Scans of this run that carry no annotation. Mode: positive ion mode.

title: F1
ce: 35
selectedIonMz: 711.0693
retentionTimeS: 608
mz_array: [71.038,73.035,88.064,90.061,105.090,121.853,124.040,153.846,177.044,179.040,181.037,221.259,230.047,232.044,251.292,283.050,285.047,287.043,325.247,336.053,338.050,340.047,389.057,391.053,393.051,417.793,444.056,643.251]
intensity_array: [18,4,43,7,3,2,2,3,100,68,8,6,7,7,2,55,79,14,3,46,90,33,4,6,3,3,3,3]

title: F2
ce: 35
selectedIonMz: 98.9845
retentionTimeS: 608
mz_array: [56.965,98.985]
intensity_array: [1,100]

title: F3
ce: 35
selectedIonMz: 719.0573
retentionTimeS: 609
mz_array: [71.038,73.035,88.064,90.061,107.087,109.941,177.044,179.040,181.038,183.035,203.104,220.989,226.811,242.293,256.268,285.047,287.044,289.041,291.038,338.051,340.047,342.044,344.041,446.342,561.696]
intensity_array: [11,12,47,35,5,6,23,100,78,13,6,5,6,5,6,29,68,60,9,19,56,73,38,6,6]

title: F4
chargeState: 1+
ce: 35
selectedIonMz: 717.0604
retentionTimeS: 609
mz_array: [71.038,73.035,88.064,90.061,105.091,126.038,177.044,179.040,181.038,183.035,220.874,232.043,234.041,283.049,285.047,287.044,289.041,291.038,301.995,336.053,338.050,340.047,342.044,344.042,393.049,395.048,448.047,596.010]
intensity_array: [20,9,41,35,4,4,35,100,59,8,6,5,5,7,50,72,40,5,3,3,34,87,63,18,3,4,3,4]

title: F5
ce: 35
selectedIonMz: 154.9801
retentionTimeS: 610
mz_array: [57.034,98.985,116.995]
intensity_array: [11,100,5]

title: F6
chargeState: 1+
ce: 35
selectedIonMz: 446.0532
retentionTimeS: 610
mz_array: [57.082,88.064,107.116,138.075,177.044,179.040,181.037,319.245,355.674,381.895,390.166,412.405]
intensity_array: [34,50,29,29,57,100,37,30,34,40,32,29]

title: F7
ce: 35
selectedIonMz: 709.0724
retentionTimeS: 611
mz_array: [63.922,71.038,88.064,90.061,105.091,124.041,140.155,174.175,177.044,179.040,218.910,218.922,228.807,230.047,283.050,285.047,336.053,338.050,391.053,444.055,587.553,689.819]
intensity_array: [2,15,40,3,5,3,2,2,100,30,5,3,2,6,73,44,60,54,3,2,2,3]

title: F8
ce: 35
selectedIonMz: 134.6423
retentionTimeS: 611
mz_array: [55.019,63.027,73.029]
intensity_array: [2,79,100]

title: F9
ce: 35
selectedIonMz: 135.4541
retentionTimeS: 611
mz_array: [55.019,63.027,73.029,74.032,91.039]
intensity_array: [2,81,100,3,2]

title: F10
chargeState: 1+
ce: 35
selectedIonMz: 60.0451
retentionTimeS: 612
mz_array: [60.045,60.058,60.064]
intensity_array: [84,34,100]

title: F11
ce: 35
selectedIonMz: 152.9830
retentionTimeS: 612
mz_array: [51.976,58.069,74.882,75.021,100.992,107.086]
intensity_array: [73,73,100,84,88,96]

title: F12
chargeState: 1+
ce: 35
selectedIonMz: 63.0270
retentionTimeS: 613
mz_array: [59.967,61.011,63.027]
intensity_array: [1,28,100]

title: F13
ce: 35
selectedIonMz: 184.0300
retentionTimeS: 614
mz_array: [60.951,101.978,119.988,137.998,143.004,161.014,184.030]
intensity_array: [5,3,52,100,11,22,3]

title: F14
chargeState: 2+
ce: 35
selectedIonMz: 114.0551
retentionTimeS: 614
mz_array: [54.806,61.483,61.682,61.684,66.107,66.205,68.050,69.071,70.066,71.069,71.910,72.081,73.029,75.180,75.934,79.055,82.801,85.076,86.061,86.825,91.039,96.081,97.065,97.085,114.055,158.570,218.399,218.412]
intensity_array: [6,6,7,6,7,6,12,26,8,10,8,11,100,7,8,36,7,19,12,7,10,26,15,14,17,8,23,10]

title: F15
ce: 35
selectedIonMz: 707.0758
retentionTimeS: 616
mz_array: [71.038,88.064,122.098,177.043,214.888,223.826,226.805,230.047,283.050,336.053,434.036,444.729,476.203,498.307,621.358,641.038]
intensity_array: [13,34,3,100,3,3,4,7,86,83,3,4,3,3,3,4]

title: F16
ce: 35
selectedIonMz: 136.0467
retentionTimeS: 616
mz_array: [55.019,56.022,63.027,64.026,64.030,65.023,73.029,74.032,92.043]
intensity_array: [3,4,87,20,54,2,100,95,2]

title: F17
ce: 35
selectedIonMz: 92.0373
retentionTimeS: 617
mz_array: [52.019,53.014,53.991,55.078,65.027,66.022,66.922,71.952,92.037]
intensity_array: [100,6,6,7,13,11,7,7,12]

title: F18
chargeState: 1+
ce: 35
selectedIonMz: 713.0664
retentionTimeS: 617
mz_array: [71.038,73.035,76.884,88.064,90.061,105.090,124.040,130.857,177.043,179.040,181.038,188.913,218.914,232.044,271.183,283.050,285.047,287.044,324.168,336.053,338.050,340.047,340.069,342.044,378.769,391.053,393.051,683.613]
intensity_array: [21,4,3,46,15,6,3,3,88,100,17,3,9,4,3,35,82,45,3,23,86,66,5,13,6,6,8,3]

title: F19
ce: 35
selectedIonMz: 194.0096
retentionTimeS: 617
mz_array: [58.066,59.050,67.025,71.074,72.081,123.011,135.044,147.081,148.039]
intensity_array: [24,7,7,8,81,26,100,7,16]

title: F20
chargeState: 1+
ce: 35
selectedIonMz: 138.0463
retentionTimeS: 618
mz_array: [56.022,63.027,64.030,65.023,66.026,73.029,74.032,75.033,76.037,76.039,91.039,92.043,138.046]
intensity_array: [2,9,4,55,36,46,69,3,3,3,2,3,100]

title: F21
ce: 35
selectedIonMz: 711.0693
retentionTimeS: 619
mz_array: [53.914,71.038,88.064,90.061,105.091,139.006,156.177,158.878,177.043,179.040,181.038,220.872,230.047,232.044,283.050,285.047,287.043,336.053,338.050,340.047,378.666,391.052,404.093,458.370,492.823,501.001,543.765,565.653]
intensity_array: [2,11,37,8,4,2,3,2,100,65,7,5,5,7,51,76,17,47,92,32,4,6,2,2,3,3,3,4]

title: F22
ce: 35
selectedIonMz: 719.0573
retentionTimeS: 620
mz_array: [71.038,73.035,76.088,88.064,90.061,105.091,165.159,177.043,179.040,181.037,183.034,219.139,234.041,236.038,283.051,285.046,287.044,289.041,291.038,298.854,338.050,340.047,342.044,344.041,346.037,504.846,540.191,557.216]
intensity_array: [14,10,3,39,34,5,3,28,100,69,14,9,5,4,4,32,72,64,12,3,15,58,86,34,3,3,3,3]

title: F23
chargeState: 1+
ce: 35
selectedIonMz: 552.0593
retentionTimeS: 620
mz_array: [55.002,66.887,88.064,110.032,135.994,177.043,179.041,181.038,193.234,226.845,268.017,283.049,285.047,338.050,340.046]
intensity_array: [12,14,50,16,14,100,100,29,15,16,14,21,29,39,42]

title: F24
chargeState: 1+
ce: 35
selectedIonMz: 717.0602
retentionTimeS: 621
mz_array: [66.928,71.038,73.035,75.998,88.064,90.061,107.087,129.101,177.043,179.040,181.037,183.035,220.213,232.044,234.041,277.920,283.050,285.047,287.044,289.041,291.037,338.050,340.047,342.044,344.041,395.047,448.050,554.551]
intensity_array: [3,17,11,4,38,24,4,3,47,100,69,6,8,7,9,3,7,46,83,37,4,34,77,60,14,7,4,4]

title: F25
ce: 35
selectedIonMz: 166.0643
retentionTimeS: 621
mz_array: [56.050,74.024,75.027,76.025,82.014,84.012,100.025,102.022,102.055,118.035,120.014,120.033,123.040,125.020,125.038,138.025,138.043,141.051,143.030,161.041]
intensity_array: [2,11,3,3,8,2,78,33,2,59,31,32,7,2,7,13,2,7,100,35]

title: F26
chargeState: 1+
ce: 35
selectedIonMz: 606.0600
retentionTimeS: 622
mz_array: [59.910,71.038,88.064,177.044,179.041,182.925,283.050,285.047,315.178,336.052,338.051,348.247,376.954,427.778]
intensity_array: [25,34,46,84,100,28,27,74,30,43,79,24,29,28]

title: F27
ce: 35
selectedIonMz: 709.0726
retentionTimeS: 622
mz_array: [69.930,71.038,72.988,88.064,103.980,105.079,105.090,124.041,177.043,179.041,194.070,207.957,230.047,232.044,241.058,283.050,285.047,294.340,301.974,336.053,338.050,378.966,389.056,391.052,487.681,503.674,566.134,579.347]
intensity_array: [3,14,3,33,2,2,4,2,100,29,2,2,5,3,2,67,39,2,5,66,55,3,3,4,2,2,3,2]

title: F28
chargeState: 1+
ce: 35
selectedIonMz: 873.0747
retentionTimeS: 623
mz_array: [64.008,71.038,88.064,89.984,99.934,130.101,166.814,177.044,179.041,181.038,187.211,226.823,283.050,285.046,287.044,336.054,338.050,340.047,365.078,391.053,392.052,393.050,446.055,497.059,519.078,531.075,552.060,553.056]
intensity_array: [13,19,20,15,12,13,12,66,67,18,15,14,35,55,25,35,100,85,16,42,15,36,30,16,14,15,24,24]

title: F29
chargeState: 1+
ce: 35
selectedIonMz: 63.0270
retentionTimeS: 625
mz_array: [59.967,61.011,63.027]
intensity_array: [1,28,100]

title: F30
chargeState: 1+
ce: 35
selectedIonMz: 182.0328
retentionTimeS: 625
mz_array: [58.954,99.980,117.991,122.060,123.044,123.068,136.001,136.076,141.006,159.017,164.070,165.055]
intensity_array: [7,7,69,4,3,2,100,8,11,20,3,3]

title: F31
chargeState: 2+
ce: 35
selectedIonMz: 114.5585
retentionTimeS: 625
mz_array: [55.026,55.055,63.478,66.128,67.409,68.900,69.071,70.066,71.889,72.081,73.029,79.055,87.282,98.060,98.097,106.686,107.602,108.293,109.994,171.029,171.263,190.855,192.342,202.405,221.861,226.795]
intensity_array: [6,9,6,8,6,6,15,12,6,100,7,14,5,7,19,5,6,7,7,6,6,6,6,8,6,7]

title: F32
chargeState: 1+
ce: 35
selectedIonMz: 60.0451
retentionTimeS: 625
mz_array: [60.045,60.058,60.064]
intensity_array: [77,34,100]

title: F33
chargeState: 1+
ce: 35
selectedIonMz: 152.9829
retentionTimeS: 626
mz_array: [81.018,88.077,116.907,136.001]
intensity_array: [92,86,90,100]

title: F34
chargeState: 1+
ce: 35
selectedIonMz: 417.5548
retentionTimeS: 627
mz_array: [54.969,56.055,57.064,57.069,60.916,71.038,82.101,87.861,156.158,177.043,226.816,258.301,281.916,283.051,285.047,304.235,317.914,336.054,338.051,339.265,357.113,376.980]
intensity_array: [55,58,58,59,59,51,47,45,45,88,54,44,45,60,92,49,46,51,100,48,61,55]

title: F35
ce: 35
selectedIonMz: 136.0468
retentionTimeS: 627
mz_array: [56.022,63.027,64.026,64.030,73.029,74.032,91.039]
intensity_array: [2,77,21,55,99,100,2]

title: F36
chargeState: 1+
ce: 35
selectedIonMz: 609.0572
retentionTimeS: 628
mz_array: [50.926,62.042,67.071,71.038,72.911,73.035,88.064,90.061,104.065,177.043,179.041,181.038,206.808,259.179,283.049,285.047,287.044,289.041,324.093,331.783,338.050,340.047,342.045,342.064,344.042,497.901]
intensity_array: [7,7,9,25,10,13,65,35,6,36,100,50,8,8,12,41,80,25,8,9,33,63,41,7,8,8]

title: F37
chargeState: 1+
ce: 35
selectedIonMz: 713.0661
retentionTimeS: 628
mz_array: [50.072,71.038,88.064,90.061,105.091,177.043,179.040,181.038,196.067,218.915,230.047,232.044,232.741,243.075,283.050,285.047,287.044,289.041,336.053,338.050,340.047,342.044,391.053,393.050,446.053]
intensity_array: [3,17,41,14,5,82,100,18,4,12,5,8,3,3,37,76,45,5,25,73,64,12,6,13,3]

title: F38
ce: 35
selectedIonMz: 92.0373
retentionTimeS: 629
mz_array: [52.019,57.011,65.027,85.984,92.037]
intensity_array: [100,6,13,7,10]

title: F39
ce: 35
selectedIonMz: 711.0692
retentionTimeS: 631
mz_array: [71.038,88.064,90.061,105.091,177.043,179.041,181.038,205.822,220.830,230.046,232.044,283.050,285.047,287.044,336.053,338.050,340.047,391.054,393.049,412.320,444.057,455.428,468.408]
intensity_array: [10,37,8,2,100,62,5,2,5,6,7,48,64,18,35,74,25,9,3,2,3,2,2]

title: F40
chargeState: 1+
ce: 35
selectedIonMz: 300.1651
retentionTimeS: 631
mz_array: [58.889,63.925,69.081,69.090,156.819,249.994,296.221,300.165]
intensity_array: [44,45,58,50,55,53,48,100]

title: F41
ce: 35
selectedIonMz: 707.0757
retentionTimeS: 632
mz_array: [71.038,88.064,105.090,177.043,230.047,283.050,336.053]
intensity_array: [13,31,3,100,5,82,89]

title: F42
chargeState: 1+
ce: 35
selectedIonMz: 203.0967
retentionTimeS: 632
mz_array: [128.065,157.091,180.027,203.097]
intensity_array: [5,100,4,93]

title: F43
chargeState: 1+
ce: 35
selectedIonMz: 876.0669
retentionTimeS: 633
mz_array: [88.064,90.061,177.043,179.040,181.038,273.958,283.050,285.046,287.044,289.041,336.054,338.050,339.049,340.047,341.045,342.044,391.054,393.050,394.049,395.048,396.046,446.053,447.051,448.051,553.059,554.059,714.825,851.460]
intensity_array: [18,17,52,91,31,9,15,57,58,14,18,76,16,100,8,55,9,45,20,29,11,23,15,14,13,12,14,9]

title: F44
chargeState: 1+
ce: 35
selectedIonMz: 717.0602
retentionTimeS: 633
mz_array: [71.038,73.035,88.064,90.061,97.062,126.038,177.043,179.040,181.038,183.035,226.822,232.044,234.041,283.050,285.047,287.044,289.041,291.038,296.120,336.054,338.050,340.047,342.044,344.041,377.045,393.051,395.048,450.046]
intensity_array: [15,8,33,27,3,3,37,100,56,8,4,6,5,7,49,71,34,6,3,4,30,75,57,14,3,6,5,3]

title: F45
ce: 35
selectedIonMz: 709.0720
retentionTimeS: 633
mz_array: [71.038,88.064,90.061,105.090,124.040,129.121,177.043,179.040,194.070,230.047,232.044,283.050,285.047,290.886,336.053,338.050,338.073,389.056,391.053,396.048,444.056]
intensity_array: [14,32,3,2,2,2,100,39,3,8,4,75,43,2,69,59,2,4,4,2,4]

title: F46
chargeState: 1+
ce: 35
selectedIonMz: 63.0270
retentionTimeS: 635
mz_array: [51.998,59.967,61.011,63.027]
intensity_array: [1,1,25,100]

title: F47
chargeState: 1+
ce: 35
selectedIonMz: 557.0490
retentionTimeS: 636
mz_array: [56.030,77.963,89.063,216.984,275.211,301.998,340.048,389.807,403.121]
intensity_array: [16,17,16,100,17,29,21,20,20]

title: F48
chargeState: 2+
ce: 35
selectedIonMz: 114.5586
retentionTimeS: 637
mz_array: [54.587,55.055,57.184,59.061,66.436,67.570,69.034,69.071,70.066,72.081,72.297,79.055,84.491,86.061,86.256,97.029,97.084,98.061,98.097,117.660,123.141,123.192,138.036,144.576,182.234,193.898,197.606,215.410]
intensity_array: [8,8,7,10,8,7,14,12,14,100,8,18,7,7,9,12,8,11,14,9,8,7,7,7,8,9,7,71]

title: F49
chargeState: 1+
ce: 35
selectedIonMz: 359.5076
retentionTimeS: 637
mz_array: [62.003,68.914,69.072,69.093,96.076,152.061,213.835,217.810,265.236]
intensity_array: [6,6,6,7,6,8,100,6,8]

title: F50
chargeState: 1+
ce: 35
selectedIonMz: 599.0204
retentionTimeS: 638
mz_array: [122.981,184.235,243.745,301.976,329.250,347.050,382.739,439.467,461.912]
intensity_array: [85,75,65,100,65,68,71,76,76]

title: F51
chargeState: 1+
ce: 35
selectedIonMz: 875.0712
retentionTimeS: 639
mz_array: [71.038,88.064,177.044,179.041,181.038,283.050,285.047,286.045,287.044,289.042,336.053,338.050,339.049,340.047,342.044,391.054,392.052,393.050,394.049,395.047,444.056,445.055,446.053,447.051,448.051,501.053,552.060,554.057]
intensity_array: [21,19,87,100,31,19,58,18,54,13,24,97,16,99,40,29,32,74,42,25,15,21,32,18,17,11,17,16]

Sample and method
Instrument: Q Exactive
Preparation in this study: Particulate cells on PVDF filters extracted by mechanical and chemical disruption; ZIC-pHILIC column, polarity switching, Q Exactive HF-X Orbitrap, DDA, 60,000 resolution, m/z 60-900.
Material: marine particulate matter on filter
Dose: 90 nM
Treatment: 13C7,15N-labelled homarine
Latitude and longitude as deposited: 48.15 N, 123.01 W
Time: 96 hours
Setting: Puget Sound seawater, 8 m depth, summer
Method: HILIC positive mode DDA
Title: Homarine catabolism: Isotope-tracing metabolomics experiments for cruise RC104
